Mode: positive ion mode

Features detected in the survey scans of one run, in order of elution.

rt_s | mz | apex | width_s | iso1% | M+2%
230 | 207.065 | 1.2e1 | 4 | - | -
230 | 431.290 | 1.5e1 | 5 | - | -
231 | 112.961 | 1.4e1 | 8 | - | -
231 | 114.969 | 1.2e1 | 5 | - | -
231 | 635.063 | 6.4e1 | 3 | - | -
231 | 607.606 | 5.4e1 | 6 | 120 | -
231 | 609.601 | 1.7e1 | 5 | - | -
231 | 584.998 | 1.3e1 | 6 | - | -
232 | 600.613 | 2.6e1 | 4 | - | -
233 | 619.091 | 2.5e1 | 5 | - | -
234 | 115.968 | 1.3e1 | 3 | - | -
235 | 545.036 | 3.3e1 | 5 | - | -
235 | 615.613 | 2.9e1 | 3 | - | -
235 | 897.144 | 1.7e1 | 3 | - | -
235 | 615.168 | 6.5e1 | 5 | - | -
235 | 614.362 | 2.9e1 | 4 | - | -
235 | 628.164 | 2.9e1 | 3 | - | -
235 | 659.131 | 1.3e1 | 5 | - | -
235 | 158.006 | 1.1e1 | 5 | - | -
236 | 447.092 | 4.2e1 | 3 | - | -
236 | 448.105 | 1.7e1 | 5 | - | -
236 | 630.130 | 1.4e1 | 5 | - | -
236 | 502.013 | 1.3e1 | 2 | - | -
236 | 663.068 | 3.4e1 | 3 | - | -
236 | 614.948 | 3.1e1 | 3 | - | -
237 | 141.962 | 3.5e1 | 4 | - | -
238 | 112.014 | 1.5e1 | 4 | - | -
238 | 422.153 | 3.4e1 | 4 | - | -
239 | 111.019 | 3.2e1 | 8 | - | -
239 | 338.050 | 2.3e1 | 4 | - | -
240 | 128.953 | 4.9e1 | 14 | - | -
241 | 442.124 | 2.7e1 | 4 | - | -
242 | 652.806 | 5.0e1 | 3 | - | -
242 | 653.798 | 2.3e1 | 4 | - | -
242 | 357.115 | 3.3e1 | 3 | - | -
242 | 388.045 | 3.0e1 | 2 | - | -
242 | 127.074 | 2.3e1 | 2 | - | -
242 | 155.068 | 1.3e1 | 4 | - | -
243 | 141.962 | 3.4e1 | 2 | - | -
243 | 111.983 | 1.7e1 | 7 | - | -
243 | 453.236 | 1.2e1 | 4 | - | -
244 | 587.131 | 5.7e1 | 3 | - | -
244 | 452.226 | 2.7e1 | 3 | - | -
244 | 547.142 | 4.9e1 | 3 | - | -
244 | 596.173 | 2.0e1 | 4 | - | -
244 | 1295.187 | 1.3e1 | 2 | - | -
245 | 481.975 | 3.3e1 | 4 | - | -
245 | 699.112 | 5.3e1 | 3 | - | -
245 | 733.059 | 3.8e1 | 3 | - | -
246 | 293.065 | 6.5e1 | 3 | - | -
246 | 612.170 | 3.4e1 | 5 | - | -
246 | 433.107 | 3.1e1 | 2 | - | -
247 | 840.079 | 4.8e1 | 2 | - | -
247 | 613.137 | 1.8e1 | 4 | - | -
247 | 431.092 | 7.3e1 | 3 | - | -
247 | 151.039 | 5.4e1 | 2 | - | -
247 | 481.099 | 2.7e1 | 5 | - | -
248 | 447.095 | 4.2e1 | 3 | - | -
248 | 141.959 | 3.8e1 | 12 | - | -
249 | 159.101 | 2.4e1 | 3 | - | -
249 | 957.153 | 1.9e1 | 4 | - | -
250 | 665.083 | 3.2e1 | 3 | - | -
250 | 1184.225 | 2.3e1 | 3 | - | -
250 | 330.549 | 2.2e1 | 5 | - | -
250 | 659.079 | 1.4e1 | 6 | - | -
250 | 593.128 | 2.6e1 | 4 | - | -
250 | 592.255 | 1.5e1 | 4 | - | -
251 | 186.961 | 3.2e1 | 8 | - | -
251 | 445.108 | 1.5e1 | 6 | - | -
251 | 115.965 | 1.4e1 | 7 | - | -
251 | 112.017 | 1.4e1 | 10 | - | -
252 | 181.047 | 5.4e1 | 4 | - | -
252 | 159.105 | 2.3e1 | 4 | - | -
254 | 111.019 | 3.0e1 | 11 | - | -
254 | 177.055 | 1.9e1 | 5 | - | -
254 | 114.967 | 1.4e1 | 6 | - | -
255 | 145.925 | 1.3e1 | 4 | - | -
256 | 481.126 | 1.2e1 | 3 | - | -
257 | 529.036 | 4.8e1 | 4 | - | -
257 | 1213.299 | 2.9e1 | 3 | - | -
257 | 1212.315 | 5.0e1 | 2 | - | -
257 | 1190.320 | 2.7e1 | 4 | - | -
258 | 651.085 | 5.8e1 | 3 | - | -
258 | 1837.421 | 5.0e1 | 3 | - | -
259 | 279.166 | 3.5e1 | 4 | - | -
260 | 158.003 | 1.7e1 | 4 | - | -
260 | 112.958 | 2.0e1 | 6 | - | -
260 | 169.976 | 1.6e1 | 5 | - | -
261 | 611.151 | 3.5e1 | 4 | - | -
261 | 110.018 | 1.4e1 | 12 | - | -
261 | 141.956 | 4.3e1 | 6 | - | -
261 | 186.956 | 3.5e1 | 14 | - | -
263 | 567.163 | 2.1e1 | 3 | - | -
263 | 112.013 | 1.6e1 | 7 | - | -
263 | 755.178 | 5.1e1 | 3 | - | -
263 | 518.224 | 3.2e1 | 4 | - | -
263 | 593.142 | 2.3e1 | 6 | - | -
264 | 799.147 | 1.2e1 | 4 | - | -
265 | 464.124 | 7.3e1 | 5 | - | -
265 | 1271.320 | 3.7e1 | 3 | - | -
265 | 1382.336 | 2.6e1 | 3 | - | -
265 | 819.197 | 6.1e1 | 4 | - | -
265 | 626.437 | 4.4e1 | 4 | - | -
265 | 801.183 | 3.9e1 | 3 | - | -
265 | 1464.279 | 2.8e1 | 3 | - | -
265 | 683.083 | 1.9e1 | 3 | - | -
265 | 790.862 | 1.2e1 | 5 | - | -
266 | 340.048 | 3.3e1 | 4 | - | -
266 | 219.101 | 3.2e1 | 4 | - | -
266 | 580.165 | 2.3e1 | 3 | - | -
267 | 158.000 | 1.3e1 | 5 | - | -
267 | 235.178 | 1.3e1 | 4 | - | -
268 | 155.034 | 1.5e1 | 5 | - | -
269 | 736.733 | 2.3e1 | 4 | - | -
269 | 111.983 | 2.6e1 | 6 | - | -
269 | 484.235 | 1.2e1 | 5 | - | -
270 | 483.244 | 5.2e1 | 3 | - | -
270 | 536.231 | 3.3e1 | 6 | - | -
270 | 773.219 | 1.3e1 | 3 | - | -
270 | 737.083 | 2.5e1 | 5 | - | -
270 | 112.018 | 2.1e1 | 11 | - | -
271 | 801.221 | 7.1e1 | 2 | - | -
271 | 771.200 | 6.1e1 | 5 | - | -
271 | 536.222 | 4.4e1 | 7 | - | -
271 | 653.136 | 5.8e1 | 2 | - | -
271 | 715.138 | 3.3e1 | 3 | - | -
271 | 115.963 | 1.5e1 | 11 | - | -
272 | 579.173 | 4.7e1 | 4 | - | -
272 | 279.167 | 4.6e1 | 4 | - | -
272 | 682.136 | 2.5e1 | 2 | - | -
273 | 145.926 | 1.5e1 | 5 | - | -
274 | 758.197 | 6.0e1 | 4 | - | -
274 | 115.967 | 1.8e1 | 11 | - | -
275 | 609.174 | 4.9e1 | 4 | 31 | 54
275 | 112.958 | 1.3e1 | 4 | - | -
276 | 128.952 | 5.5e1 | 31 | - | -
277 | 141.962 | 3.9e1 | 8 | - | -
277 | 582.154 | 1.7e1 | 4 | - | -
277 | 481.217 | 1.2e1 | 5 | - | -
278 | 356.229 | 4.7e1 | 3 | - | -
278 | 100.508 | 1.2e1 | 13 | - | -
278 | 437.982 | 3.8e1 | 6 | - | -
278 | 163.132 | 3.6e1 | 4 | - | -
278 | 111.988 | 1.7e1 | 8 | - | -
279 | 193.086 | 2.2e1 | 2 | - | -
279 | 369.111 | 1.9e1 | 4 | - | -
279 | 593.151 | 7.2e1 | 5 | - | -
279 | 358.142 | 6.2e1 | 3 | - | -
279 | 186.958 | 4.1e1 | 16 | - | -
279 | 669.163 | 4.1e1 | 2 | - | -
280 | 137.059 | 2.7e1 | 3 | - | -
280 | 609.182 | 5.1e1 | 4 | - | -
281 | 788.207 | 4.6e1 | 4 | - | -
281 | 578.152 | 1.4e1 | 2 | - | -
281 | 165.055 | 5.6e1 | 4 | - | -
281 | 313.143 | 2.2e1 | 4 | - | -
282 | 545.193 | 2.4e1 | 4 | - | -
283 | 159.962 | 1.2e1 | 11 | - | -
283 | 111.517 | 1.5e1 | 6 | - | -
284 | 577.148 | 3.6e1 | 8 | - | -
284 | 171.993 | 1.5e1 | 4 | - | -
284 | 110.017 | 1.7e1 | 16 | - | -
285 | 595.159 | 5.0e1 | 5 | - | -
285 | 831.234 | 3.8e1 | 3 | - | -
285 | 141.957 | 4.3e1 | 11 | - | -
285 | 344.255 | 1.5e1 | 3 | - | -
286 | 112.014 | 2.3e1 | 12 | - | -
287 | 115.964 | 1.6e1 | 8 | - | -
287 | 111.019 | 4.3e1 | 28 | - | -
287 | 787.215 | 2.0e1 | 4 | - | -
288 | 577.160 | 4.1e1 | 4 | - | -
288 | 158.002 | 1.4e1 | 8 | - | -
290 | 857.129 | 2.6e1 | 3 | - | -
291 | 854.132 | 6.2e1 | 4 | - | -
291 | 855.140 | 6.1e1 | 5 | - | -
291 | 128.948 | 4.0e1 | 6 | - | -
291 | 833.221 | 3.1e1 | 3 | - | -
291 | 1601.437 | 2.6e1 | 2 | - | -
291 | 764.197 | 2.0e1 | 4 | - | -
291 | 944.135 | 1.2e1 | 4 | - | -
291 | 812.670 | 3.6e1 | 3 | 58 | -
292 | 763.183 | 4.7e1 | 3 | - | -
292 | 1594.347 | 4.5e1 | 2 | - | -
292 | 1625.335 | 4.1e1 | 2 | - | -
292 | 678.088 | 3.4e1 | 5 | - | -
292 | 1565.320 | 3.0e1 | 3 | - | -
292 | 1566.353 | 2.0e1 | 3 | - | -
292 | 797.122 | 1.9e1 | 4 | - | -
292 | 1563.392 | 1.6e1 | 4 | - | -
292 | 177.055 | 6.7e1 | 5 | - | -
292 | 1595.328 | 4.3e1 | 4 | 66 | -
292 | 784.164 | 1.8e1 | 3 | - | -
292 | 914.100 | 1.5e1 | 5 | - | -
293 | 797.662 | 4.2e1 | 5 | - | -
293 | 413.062 | 3.4e1 | 5 | - | -
293 | 779.165 | 2.5e1 | 3 | - | -
293 | 810.150 | 1.4e1 | 3 | - | -
293 | 413.569 | 2.0e1 | 4 | - | -
294 | 785.185 | 2.3e1 | 5 | - | -
294 | 786.196 | 2.1e1 | 4 | - | -
